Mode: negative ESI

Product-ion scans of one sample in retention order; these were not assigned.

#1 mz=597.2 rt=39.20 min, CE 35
[553.0,100%]; [554.1,33%]; [323.0,23%]; [273.1,7%]; [460.8,3%]

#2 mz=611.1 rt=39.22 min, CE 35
[323.1,100%]; [287.0,40%]; [449.0,25%]; [501.0,20%]; [324.1,14%]; [447.3,13%]; [288.1,7%]; [475.1,6%]; [502.0,6%]; [450.1,5%]; [221.0,4%]

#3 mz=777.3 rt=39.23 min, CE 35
[733.2,100%]; [734.2,23%]

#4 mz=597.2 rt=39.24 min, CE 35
[553.1,100%]; [323.1,28%]; [554.1,26%]; [273.1,7%]; [324.0,5%]; [460.9,3%]

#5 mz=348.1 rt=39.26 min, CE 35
[207.0,100%]; [304.0,93%]; [290.8,25%]; [305.1,6%]; [208.1,3%]

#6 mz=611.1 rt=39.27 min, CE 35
[323.1,100%]; [287.0,39%]; [501.0,26%]; [449.1,25%]; [324.2,15%]; [447.2,11%]; [475.1,8%]; [450.0,6%]; [593.1,5%]; [502.1,5%]; [288.0,5%]; [429.3,4%]; [301.0,4%]; [221.1,3%]

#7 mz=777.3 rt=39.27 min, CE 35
[733.2,100%]; [734.3,21%]; [731.2,3%]

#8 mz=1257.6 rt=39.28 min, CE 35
[1209.3,100%]; [1210.4,46%]; [1211.5,36%]; [1032.3,15%]; [1033.3,6%]; [1093.5,5%]; [1095.1,4%]; [1096.2,4%]; [1235.3,4%]

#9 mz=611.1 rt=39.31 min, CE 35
[323.0,100%]; [287.0,35%]; [449.0,33%]; [501.1,23%]; [324.1,13%]; [447.2,10%]; [449.9,8%]; [475.0,7%]; [485.1,6%]; [288.0,6%]; [301.0,5%]; [593.0,5%]; [221.0,4%]; [285.1,3%]; [564.9,3%]; [177.0,3%]

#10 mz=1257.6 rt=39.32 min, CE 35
[1209.3,100%]; [1210.3,78%]; [1211.3,76%]; [1032.5,29%]; [1236.1,15%]; [1126.4,15%]; [1033.4,14%]; [1093.4,13%]; [1213.1,9%]; [933.7,9%]; [1060.4,8%]; [1095.5,7%]; [1207.5,7%]; [1034.1,7%]; [964.3,7%]; [1219.1,7%]; [1235.4,7%]; [1214.0,7%]

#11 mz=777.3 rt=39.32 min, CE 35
[733.1,100%]; [734.3,27%]; [731.1,5%]; [729.4,3%]

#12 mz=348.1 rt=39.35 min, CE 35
[206.9,100%]; [304.0,97%]; [291.0,27%]; [305.0,7%]; [208.0,4%]; [279.0,3%]

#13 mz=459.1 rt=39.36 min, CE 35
[283.0,100%]; [341.0,65%]; [175.0,35%]; [415.0,21%]; [311.0,20%]; [398.8,12%]; [441.0,12%]; [342.1,9%]; [343.2,5%]; [304.1,4%]; [442.1,4%]; [413.9,3%]

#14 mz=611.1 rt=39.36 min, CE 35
[323.1,100%]; [449.1,50%]; [287.0,39%]; [501.1,21%]; [485.1,14%]; [324.1,13%]; [450.0,11%]; [447.3,10%]; [288.0,8%]; [566.9,8%]; [565.7,8%]; [475.1,7%]; [301.1,6%]; [563.7,5%]; [221.1,4%]; [592.7,3%]; [486.2,3%]; [527.9,3%]

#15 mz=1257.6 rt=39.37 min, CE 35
[1210.3,100%]; [1209.3,96%]; [1211.2,83%]; [1126.5,62%]; [1096.5,58%]; [1032.4,50%]; [1033.5,46%]; [1034.4,37%]; [1233.2,35%]; [1212.0,34%]; [1093.4,27%]; [1234.9,27%]; [530.2,21%]; [741.3,18%]; [910.0,18%]; [1095.8,18%]; [1082.3,17%]; [1237.6,15%]

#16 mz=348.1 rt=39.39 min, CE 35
[304.0,100%]; [206.9,99%]; [290.9,28%]; [305.1,7%]; [208.1,4%]

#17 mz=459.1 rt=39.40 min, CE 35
[283.0,100%]; [341.0,75%]; [175.0,34%]; [414.9,24%]; [311.1,20%]; [398.9,17%]; [441.0,10%]; [342.1,8%]; [284.1,5%]; [343.1,4%]; [312.1,4%]; [413.3,3%]

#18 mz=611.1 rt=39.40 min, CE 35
[323.0,100%]; [449.2,98%]; [485.0,62%]; [287.1,55%]; [450.1,22%]; [486.1,19%]; [301.1,18%]; [500.9,17%]; [564.9,15%]; [593.2,13%]; [447.3,12%]; [288.1,11%]; [221.1,10%]; [324.1,9%]; [474.9,9%]; [567.2,9%]; [448.1,8%]; [565.8,7%]

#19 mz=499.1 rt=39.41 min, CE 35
[353.0,100%]; [354.1,15%]; [337.1,11%]; [203.0,10%]; [299.0,8%]; [335.0,6%]; [317.0,5%]; [173.0,4%]

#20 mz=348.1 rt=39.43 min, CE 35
[206.9,100%]; [304.0,93%]; [290.8,27%]; [304.9,5%]; [278.8,4%]

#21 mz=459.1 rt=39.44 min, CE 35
[283.1,100%]; [341.0,76%]; [175.0,35%]; [415.1,20%]; [311.0,18%]; [441.0,15%]; [342.1,12%]; [398.8,12%]; [343.1,7%]; [284.2,4%]

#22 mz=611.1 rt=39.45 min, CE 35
[449.0,100%]; [485.1,83%]; [323.0,62%]; [287.0,39%]; [450.1,21%]; [486.1,18%]; [564.6,12%]; [501.0,12%]; [301.0,10%]; [324.1,9%]; [447.3,9%]; [593.1,8%]; [288.0,7%]; [221.0,4%]; [565.9,4%]; [300.0,3%]; [567.1,3%]

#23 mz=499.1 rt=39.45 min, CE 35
[353.0,100%]; [354.1,14%]; [298.9,10%]; [337.0,10%]; [335.1,9%]; [203.0,9%]; [255.1,5%]; [316.9,5%]; [173.0,4%]; [179.0,3%]

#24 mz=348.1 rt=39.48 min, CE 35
[304.0,100%]; [206.9,98%]; [290.9,27%]; [305.1,4%]; [208.0,4%]

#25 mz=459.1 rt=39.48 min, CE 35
[283.0,100%]; [341.0,79%]; [174.9,41%]; [311.1,26%]; [415.0,24%]; [398.9,20%]; [440.9,13%]; [342.0,11%]; [343.1,8%]; [312.1,3%]

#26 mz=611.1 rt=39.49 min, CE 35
[449.0,100%]; [485.0,84%]; [323.0,40%]; [287.0,31%]; [450.0,21%]; [486.1,17%]; [593.0,7%]; [301.0,6%]; [288.0,5%]; [564.4,5%]; [501.0,5%]; [566.9,5%]; [285.0,4%]; [221.1,3%]; [565.3,3%]

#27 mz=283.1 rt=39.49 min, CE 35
[162.9,100%]; [164.0,7%]; [119.1,4%]

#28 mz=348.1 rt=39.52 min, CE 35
[304.0,100%]; [207.0,96%]; [291.0,24%]; [305.0,4%]

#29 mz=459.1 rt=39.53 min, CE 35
[283.0,100%]; [341.0,73%]; [175.0,39%]; [311.1,23%]; [415.1,22%]; [398.9,12%]; [440.9,11%]; [342.0,10%]; [342.9,7%]; [312.0,4%]; [416.1,3%]; [442.0,3%]; [284.2,3%]

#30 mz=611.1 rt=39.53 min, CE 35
[449.0,100%]; [485.0,88%]; [323.0,43%]; [287.1,30%]; [450.1,21%]; [486.1,20%]; [593.0,10%]; [324.0,7%]; [288.1,5%]; [564.9,4%]; [301.1,4%]; [501.0,4%]; [433.2,4%]

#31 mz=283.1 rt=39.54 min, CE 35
[162.9,100%]; [163.9,7%]

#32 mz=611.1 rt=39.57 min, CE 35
[449.0,100%]; [485.0,91%]; [323.0,32%]; [287.0,29%]; [450.1,23%]; [486.0,21%]; [593.0,10%]; [324.1,5%]; [433.2,4%]; [288.0,4%]; [301.1,3%]

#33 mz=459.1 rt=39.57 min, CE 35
[283.0,100%]; [341.0,70%]; [175.1,38%]; [415.1,22%]; [311.1,19%]; [342.0,11%]; [441.0,11%]; [398.9,11%]; [343.1,5%]; [284.1,4%]

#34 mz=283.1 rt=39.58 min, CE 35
[162.9,100%]; [163.9,7%]; [238.8,4%]; [119.0,3%]

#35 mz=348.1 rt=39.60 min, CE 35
[304.1,100%]; [206.9,96%]; [290.9,27%]; [305.0,4%]; [208.0,3%]

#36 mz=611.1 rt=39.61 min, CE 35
[449.0,100%]; [485.0,93%]; [323.0,29%]; [287.0,28%]; [450.1,22%]; [486.0,19%]; [593.1,8%]; [433.0,4%]; [564.9,3%]; [301.1,3%]

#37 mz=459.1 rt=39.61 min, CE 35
[283.0,100%]; [341.1,63%]; [174.9,31%]; [311.0,19%]; [415.1,15%]; [399.0,12%]; [441.0,10%]; [342.0,9%]; [343.2,5%]; [284.1,5%]; [312.0,5%]; [413.6,4%]; [416.2,4%]; [442.1,3%]

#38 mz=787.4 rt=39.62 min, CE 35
[625.2,100%]; [589.2,40%]; [626.3,34%]; [769.4,15%]; [751.1,13%]; [770.3,9%]; [590.2,8%]; [718.9,7%]; [445.2,6%]; [742.1,6%]; [463.3,4%]; [315.3,4%]; [743.2,4%]; [607.4,4%]

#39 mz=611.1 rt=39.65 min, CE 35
[449.1,100%]; [485.0,90%]; [323.1,26%]; [287.0,21%]; [450.0,20%]; [486.0,19%]; [288.1,4%]; [433.1,3%]; [593.3,3%]; [301.0,3%]

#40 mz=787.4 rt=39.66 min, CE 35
[625.3,100%]; [589.2,34%]; [626.3,32%]; [769.3,21%]; [590.2,11%]; [751.3,11%]; [607.3,8%]; [770.3,8%]; [741.1,7%]; [445.2,6%]; [608.3,4%]; [752.4,4%]; [719.0,3%]; [463.5,3%]

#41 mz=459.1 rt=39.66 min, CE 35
[282.9,100%]; [341.0,53%]; [175.1,33%]; [311.0,21%]; [415.1,18%]; [441.0,15%]; [398.9,10%]; [322.9,9%]; [342.0,8%]; [283.9,6%]; [206.9,5%]; [413.7,5%]; [343.1,4%]; [442.1,3%]; [304.1,3%]

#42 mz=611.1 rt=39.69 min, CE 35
[449.1,100%]; [485.0,88%]; [323.2,23%]; [450.0,22%]; [287.0,20%]; [486.1,19%]; [288.1,6%]; [301.1,5%]; [433.1,4%]; [593.1,4%]; [447.3,4%]

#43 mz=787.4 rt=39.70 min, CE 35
[625.3,100%]; [589.2,35%]; [626.2,35%]; [769.4,18%]; [751.2,13%]; [770.4,11%]; [590.3,8%]; [741.1,7%]; [752.2,6%]; [445.3,5%]; [743.2,4%]; [718.6,4%]; [607.4,4%]

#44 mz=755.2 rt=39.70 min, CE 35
[708.9,100%]; [463.2,89%]; [708.2,43%]; [731.8,17%]; [547.0,10%]; [707.5,9%]; [685.6,7%]; [533.2,6%]; [710.9,5%]; [736.8,5%]; [710.0,4%]; [686.9,4%]; [634.0,3%]; [693.7,3%]; [725.3,3%]; [738.1,3%]

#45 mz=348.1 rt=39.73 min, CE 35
[304.0,100%]; [207.0,96%]; [290.8,29%]; [305.1,7%]; [208.1,4%]

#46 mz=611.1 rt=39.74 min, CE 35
[449.1,100%]; [485.0,86%]; [486.1,21%]; [287.0,21%]; [450.0,18%]; [323.1,16%]; [447.2,9%]; [433.2,6%]; [288.0,6%]; [566.0,5%]; [567.0,5%]; [542.7,5%]; [593.4,3%]; [301.0,3%]

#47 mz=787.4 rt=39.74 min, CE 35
[625.2,100%]; [589.2,32%]; [626.3,24%]; [769.4,21%]; [590.3,15%]; [770.3,11%]; [751.2,9%]; [445.4,8%]; [743.1,7%]; [741.2,7%]; [742.1,6%]; [463.3,6%]; [650.3,6%]; [607.4,5%]; [719.1,4%]; [651.4,4%]

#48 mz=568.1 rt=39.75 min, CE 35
[347.8,100%]; [304.1,20%]; [207.0,19%]; [544.9,13%]; [550.9,4%]; [524.1,4%]; [218.9,4%]; [323.0,3%]

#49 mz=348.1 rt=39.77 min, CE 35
[304.0,100%]; [206.9,94%]; [290.9,27%]; [305.1,6%]; [208.1,4%]

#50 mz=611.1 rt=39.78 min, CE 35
[449.0,100%]; [485.0,79%]; [287.0,30%]; [450.1,18%]; [323.1,17%]; [486.1,15%]; [567.3,14%]; [447.3,12%]; [301.0,8%]; [543.0,5%]; [566.0,5%]; [592.9,4%]; [285.0,4%]; [431.2,3%]; [543.8,3%]; [433.1,3%]

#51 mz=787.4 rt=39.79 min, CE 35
[625.3,100%]; [626.3,35%]; [589.3,34%]; [741.4,25%]; [719.4,24%]; [769.4,19%]; [590.1,13%]; [751.4,12%]; [513.1,11%]; [742.5,9%]; [743.6,8%]; [445.5,7%]; [550.9,6%]; [762.9,5%]; [740.1,5%]; [717.7,5%]; [422.9,5%]; [581.1,5%]

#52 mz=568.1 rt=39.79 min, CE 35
[347.8,100%]; [207.0,22%]; [304.1,17%]; [544.9,12%]; [522.8,5%]; [521.5,4%]; [348.9,4%]; [477.1,3%]; [549.6,3%]; [519.5,3%]

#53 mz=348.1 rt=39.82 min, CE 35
[207.0,100%]; [304.0,99%]; [290.9,27%]; [305.0,5%]; [208.0,5%]

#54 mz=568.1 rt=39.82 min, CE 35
[347.8,100%]; [207.1,22%]; [304.1,11%]; [544.7,7%]; [500.9,7%]; [545.6,6%]; [521.4,6%]; [548.9,5%]; [348.8,5%]; [508.9,4%]; [301.1,3%]; [322.9,3%]; [523.1,3%]; [547.8,3%]

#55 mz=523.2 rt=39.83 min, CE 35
[477.2,100%]; [466.7,23%]; [464.9,21%]

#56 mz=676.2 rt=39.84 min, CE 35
[555.1,100%]; [556.1,28%]; [271.1,21%]; [283.0,20%]; [391.9,18%]; [629.0,18%]; [631.0,17%]; [404.0,16%]; [515.1,14%]; [659.1,10%]; [553.3,10%]; [629.9,9%]; [617.4,8%]; [635.2,8%]; [590.5,7%]; [593.3,6%]; [606.8,6%]; [596.1,6%]

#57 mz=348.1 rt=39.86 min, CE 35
[304.0,100%]; [207.0,97%]; [290.8,29%]; [305.1,6%]; [278.9,4%]; [208.1,3%]

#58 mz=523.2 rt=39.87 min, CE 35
[477.1,100%]; [466.8,20%]; [464.8,17%]; [478.1,4%]

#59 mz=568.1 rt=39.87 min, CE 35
[348.0,100%]; [304.1,25%]; [207.0,20%]; [544.8,16%]; [520.9,8%]; [522.9,8%]; [521.9,8%]; [509.0,4%]; [477.3,4%]; [484.7,3%]; [525.1,3%]; [545.9,3%]; [498.8,3%]; [551.0,3%]

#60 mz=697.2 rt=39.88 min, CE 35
[653.1,100%]; [599.3,83%]; [593.1,80%]; [347.8,54%]; [619.0,52%]; [449.0,44%]; [651.2,44%]; [654.1,37%]; [538.1,31%]; [473.2,31%]; [663.2,25%]; [494.1,21%]; [600.6,21%]; [640.9,21%]; [637.6,21%]; [594.1,20%]; [635.2,19%]; [649.2,19%]
